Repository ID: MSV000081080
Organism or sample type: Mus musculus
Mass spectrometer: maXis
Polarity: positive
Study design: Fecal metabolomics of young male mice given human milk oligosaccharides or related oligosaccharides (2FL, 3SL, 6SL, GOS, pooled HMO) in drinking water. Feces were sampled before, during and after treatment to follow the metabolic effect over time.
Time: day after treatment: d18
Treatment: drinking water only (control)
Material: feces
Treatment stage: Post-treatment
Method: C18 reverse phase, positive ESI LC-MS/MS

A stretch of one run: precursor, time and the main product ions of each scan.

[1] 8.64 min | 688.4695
mz:117.0541 int:74.7
mz:117.0915 int:100.0
mz:175.1326 int:90.4
mz:331.2078 int:69.3
mz:389.2157 int:84.6
mz:447.2603 int:88.6
mz:505.3011 int:94.3
mz:563.3454 int:77.5
mz:684.7678 int:98.9
mz:685.1157 int:70.7

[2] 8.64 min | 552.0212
mz:117.0914 int:15.0
mz:117.1117 int:11.3
mz:165.0978 int:10.4
mz:307.2249 int:10.0
mz:390.2664 int:10.8
mz:425.2573 int:10.8
mz:438.2794 int:11.6
mz:447.2938 int:11.4
mz:507.2729 int:13.2
mz:552.0204 int:100.0

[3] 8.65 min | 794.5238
mz:103.0401 int:1.6
mz:117.0917 int:2.0
mz:157.1239 int:1.8
mz:347.1689 int:1.5
mz:447.2981 int:1.5
mz:463.2581 int:1.9
mz:747.4781 int:1.6
mz:765.5195 int:1.7
mz:766.0167 int:1.5
mz:794.5242 int:100.0

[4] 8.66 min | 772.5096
mz:87.0445 int:1.4
mz:103.0395 int:1.0
mz:117.0903 int:1.8
mz:175.1339 int:2.0
mz:233.1752 int:1.0
mz:419.2277 int:1.7
mz:744.0084 int:1.7
mz:767.4760 int:1.2
mz:770.9677 int:1.0
mz:772.5093 int:100.0

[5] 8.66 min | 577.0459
mz:117.0920 int:8.9
mz:233.1590 int:5.3
mz:301.1413 int:9.4
mz:349.1874 int:5.5
mz:385.9078 int:6.4
mz:389.2474 int:10.6
mz:447.2973 int:6.0
mz:476.3008 int:6.6
mz:573.8429 int:5.7
mz:577.0467 int:100.0

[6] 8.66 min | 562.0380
mz:115.0755 int:10.5
mz:117.0920 int:15.8
mz:133.0869 int:9.7
mz:331.2144 int:8.6
mz:349.1825 int:8.3
mz:389.2525 int:15.9
mz:465.2703 int:7.6
mz:493.3026 int:9.3
mz:505.3336 int:8.2
mz:562.0356 int:100.0

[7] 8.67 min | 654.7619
mz:117.0891 int:9.6
mz:175.1326 int:7.3
mz:360.2161 int:7.0
mz:374.2375 int:7.6
mz:595.3992 int:7.5
mz:595.7395 int:7.7
mz:596.0709 int:10.0
mz:600.3996 int:7.8
mz:652.3995 int:8.0
mz:654.7605 int:100.0

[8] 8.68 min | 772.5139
mz:117.0911 int:2.2
mz:137.1098 int:1.2
mz:175.1339 int:1.2
mz:389.2596 int:1.2
mz:419.2452 int:1.2
mz:477.2695 int:1.1
mz:505.3388 int:1.1
mz:743.5114 int:1.4
mz:744.0241 int:2.3
mz:772.5137 int:100.0

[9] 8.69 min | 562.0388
mz:177.1145 int:9.6
mz:255.1598 int:6.9
mz:305.1603 int:7.6
mz:331.2135 int:7.8
mz:377.1839 int:5.9
mz:389.2481 int:5.6
mz:454.7943 int:7.0
mz:487.3222 int:6.9
mz:559.3538 int:11.8
mz:562.0395 int:100.0

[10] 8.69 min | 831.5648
mz:117.0922 int:2.3
mz:175.1348 int:4.3
mz:313.2058 int:2.1
mz:389.2553 int:2.4
mz:551.3282 int:2.3
mz:595.3849 int:2.8
mz:761.9688 int:2.1
mz:783.4833 int:2.0
mz:829.0539 int:2.2
mz:831.5627 int:100.0

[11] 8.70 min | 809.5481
mz:99.0810 int:1.9
mz:108.0840 int:1.9
mz:117.0920 int:3.1
mz:233.1759 int:1.6
mz:313.2108 int:2.9
mz:390.2537 int:1.7
mz:448.2961 int:1.5
mz:493.2989 int:1.7
mz:609.3904 int:1.6
mz:809.5482 int:100.0

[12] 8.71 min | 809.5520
mz:99.0831 int:1.9
mz:117.0922 int:4.1
mz:186.1224 int:3.8
mz:435.2585 int:2.1
mz:447.2968 int:2.4
mz:493.2996 int:1.8
mz:609.3835 int:2.6
mz:806.0240 int:1.7
mz:806.5231 int:1.6
mz:809.5519 int:100.0

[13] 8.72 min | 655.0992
mz:115.0767 int:9.7
mz:157.1226 int:7.4
mz:331.2154 int:8.1
mz:389.2508 int:7.4
mz:447.3051 int:11.7
mz:595.3996 int:7.3
mz:595.7264 int:7.3
mz:600.0729 int:8.9
mz:651.9041 int:6.6
mz:655.1006 int:100.0

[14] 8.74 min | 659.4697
mz:117.0918 int:64.7
mz:233.1748 int:42.2
mz:313.2008 int:39.5
mz:331.2090 int:40.7
mz:389.2541 int:100.0
mz:390.2553 int:40.8
mz:447.2960 int:83.1
mz:505.3363 int:96.6
mz:563.3790 int:96.3
mz:621.4255 int:52.9

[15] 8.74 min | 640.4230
mz:227.2046 int:4.8
mz:331.2108 int:4.8
mz:403.2316 int:4.7
mz:580.7264 int:7.3
mz:585.4076 int:4.9
mz:625.1590 int:4.3
mz:629.4150 int:4.1
mz:637.7391 int:4.3
mz:638.7352 int:5.6
mz:640.4207 int:100.0

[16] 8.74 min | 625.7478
mz:108.0874 int:4.6
mz:117.0934 int:5.7
mz:389.2527 int:5.2
mz:440.2642 int:4.1
mz:563.3897 int:4.4
mz:622.0361 int:6.6
mz:623.0374 int:11.0
mz:623.3852 int:11.5
mz:624.0407 int:7.3
mz:625.7475 int:100.0

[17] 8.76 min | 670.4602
mz:117.0897 int:0.9
mz:175.1346 int:1.0
mz:315.6643 int:0.9
mz:331.2057 int:1.2
mz:389.2547 int:1.1
mz:447.2922 int:1.6
mz:614.7415 int:0.8
mz:625.4031 int:1.1
mz:626.0743 int:0.7
mz:670.4603 int:100.0

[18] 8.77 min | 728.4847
mz:108.0870 int:1.7
mz:117.0908 int:2.4
mz:389.2136 int:1.7
mz:447.2938 int:1.6
mz:699.4779 int:4.5
mz:699.9843 int:3.3
mz:700.4753 int:1.6
mz:704.1332 int:1.7
mz:704.4711 int:1.5
mz:728.4849 int:100.0

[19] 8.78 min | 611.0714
mz:117.0939 int:4.3
mz:313.1957 int:3.5
mz:389.2496 int:3.7
mz:393.2087 int:4.7
mz:445.2644 int:3.6
mz:553.3226 int:4.2
mz:608.0465 int:4.8
mz:608.3867 int:9.1
mz:608.7195 int:6.1
mz:611.0693 int:100.0

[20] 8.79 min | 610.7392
mz:99.0820 int:3.3
mz:331.2137 int:3.2
mz:389.2566 int:4.8
mz:393.2140 int:4.5
mz:447.2985 int:4.5
mz:469.7958 int:3.4
mz:505.3261 int:3.4
mz:608.3861 int:7.8
mz:608.7098 int:3.6
mz:610.7368 int:100.0

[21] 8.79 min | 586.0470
mz:117.0911 int:16.7
mz:133.0889 int:7.4
mz:299.1453 int:11.2
mz:331.2070 int:8.9
mz:377.1889 int:10.0
mz:389.2515 int:19.9
mz:418.2572 int:13.0
mz:432.2556 int:12.3
mz:447.2948 int:11.4
mz:586.0438 int:100.0

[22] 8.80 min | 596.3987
mz:117.0919 int:6.1
mz:177.1142 int:5.5
mz:371.2389 int:5.4
mz:389.2539 int:6.7
mz:447.2982 int:5.6
mz:563.3876 int:6.4
mz:581.3592 int:6.5
mz:593.3768 int:6.7
mz:593.7077 int:9.6
mz:596.3943 int:100.0

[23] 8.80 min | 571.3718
mz:99.0836 int:7.9
mz:117.0908 int:9.5
mz:333.1547 int:8.8
mz:389.2543 int:9.4
mz:391.2294 int:9.6
mz:447.2967 int:13.2
mz:449.2394 int:9.8
mz:505.3477 int:16.9
mz:552.0386 int:7.7
mz:571.3707 int:100.0

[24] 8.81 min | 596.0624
mz:173.0805 int:4.3
mz:175.1328 int:4.7
mz:389.2565 int:5.9
mz:447.2935 int:6.7
mz:447.7740 int:4.6
mz:465.2709 int:3.9
mz:505.3299 int:5.1
mz:593.3682 int:6.6
mz:593.7056 int:6.0
mz:596.0607 int:100.0

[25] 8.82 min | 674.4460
mz:133.0880 int:4.1
mz:177.1131 int:3.9
mz:615.0833 int:4.6
mz:619.4056 int:4.6
mz:641.4406 int:3.9
mz:670.4586 int:5.2
mz:670.9606 int:28.1
mz:671.4614 int:20.9
mz:671.9677 int:6.3
mz:674.4442 int:100.0

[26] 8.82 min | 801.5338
mz:108.0875 int:1.9
mz:115.0767 int:2.0
mz:117.0936 int:2.4
mz:233.1753 int:1.5
mz:447.2972 int:2.8
mz:651.3931 int:1.6
mz:709.4418 int:1.6
mz:772.5297 int:2.2
mz:781.5149 int:1.9
mz:801.5316 int:100.0

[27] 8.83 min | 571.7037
mz:115.0751 int:12.8
mz:117.0895 int:19.0
mz:133.0872 int:16.5
mz:163.0040 int:16.3
mz:275.1130 int:13.3
mz:301.2133 int:17.2
mz:421.2509 int:14.1
mz:479.2807 int:16.0
mz:505.3445 int:13.7
mz:571.7061 int:100.0

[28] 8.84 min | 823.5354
mz:108.0855 int:1.7
mz:115.0785 int:1.5
mz:117.0883 int:2.8
mz:233.1708 int:3.1
mz:252.1459 int:1.3
mz:331.2030 int:1.6
mz:347.1594 int:1.4
mz:695.4166 int:2.8
mz:795.0194 int:2.4
mz:823.5353 int:100.0

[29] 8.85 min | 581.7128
mz:117.0895 int:5.7
mz:173.0938 int:4.2
mz:331.2055 int:4.1
mz:447.2882 int:4.6
mz:505.3235 int:6.0
mz:537.3172 int:7.1
mz:563.3636 int:5.6
mz:579.0055 int:5.3
mz:579.3471 int:8.6
mz:581.7103 int:100.0

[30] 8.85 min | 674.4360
mz:375.2066 int:4.5
mz:393.2102 int:5.0
mz:615.0702 int:4.4
mz:670.4488 int:4.7
mz:670.9525 int:14.5
mz:671.4563 int:16.1
mz:671.7501 int:4.6
mz:671.9519 int:8.1
mz:672.4435 int:4.4
mz:674.4371 int:100.0
